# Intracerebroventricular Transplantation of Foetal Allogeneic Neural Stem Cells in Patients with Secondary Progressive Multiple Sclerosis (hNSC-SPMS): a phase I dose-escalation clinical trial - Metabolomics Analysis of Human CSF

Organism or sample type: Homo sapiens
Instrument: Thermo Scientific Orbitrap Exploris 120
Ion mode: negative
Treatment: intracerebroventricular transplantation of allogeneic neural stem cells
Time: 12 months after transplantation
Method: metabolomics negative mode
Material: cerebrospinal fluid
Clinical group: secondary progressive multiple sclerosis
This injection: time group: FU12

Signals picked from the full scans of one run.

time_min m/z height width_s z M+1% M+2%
0.79 591.9708 1.5e5 4 - - -
0.79 936.9118 1.4e5 1 - - -
0.79 545.9314 1.3e5 2 - - -
0.80 403.0001 9.1e5 6 - - -
0.80 700.9541 7.5e5 6 - - -
0.80 640.4581 4.4e5 2 - - -
0.80 688.9451 3.8e5 4 - - -
0.80 614.9579 3.2e5 6 - - -
0.80 856.9450 3.2e5 2 - - -
0.80 712.9631 2.8e5 7 - - -
0.80 676.9641 2.6e5 3 - - -
0.80 553.9594 2.6e5 4 - - -
0.80 844.8784 1.9e5 5 - - -
0.80 876.9125 1.6e5 2 - - -
0.80 412.9924 1.4e5 3 - - -
0.80 426.9613 6.8e5 7 - - -
0.80 638.9193 3.4e5 2 - - -
0.80 655.9586 3.2e5 6 - - -
0.80 615.9084 2.1e5 5 - - -
0.80 608.9002 1.9e5 7 - - -
0.80 652.9159 1.4e5 2 - - -
0.80 346.9738 1.3e5 2 - - -
0.80 487.9307 1.2e5 2 - - -
0.81 720.8930 2.6e5 6 - - -
0.81 255.1074 1.9e5 3 - - -
0.81 760.8854 1.8e5 4 - - -
0.81 594.9028 1.4e5 2 - - -
0.81 630.9032 2.6e5 5 - - -
0.81 507.9270 2.3e5 3 - - -
0.81 638.8903 1.9e5 3 - - -
0.81 534.9414 1.8e5 3 - - -
0.82 540.9129 6.1e5 7 1 22 -
0.82 156.9909 6.1e5 9 - - -
0.82 532.9257 2.8e5 3 - - -
0.82 572.9181 2.6e5 4 - - -
0.82 686.8696 2.4e5 7 - - -
0.82 521.9246 1.6e5 2 - - -
0.82 792.8342 1.5e5 1 - - -
0.82 499.9109 1.3e5 2 - - -
0.82 678.8819 1.2e5 2 - - -
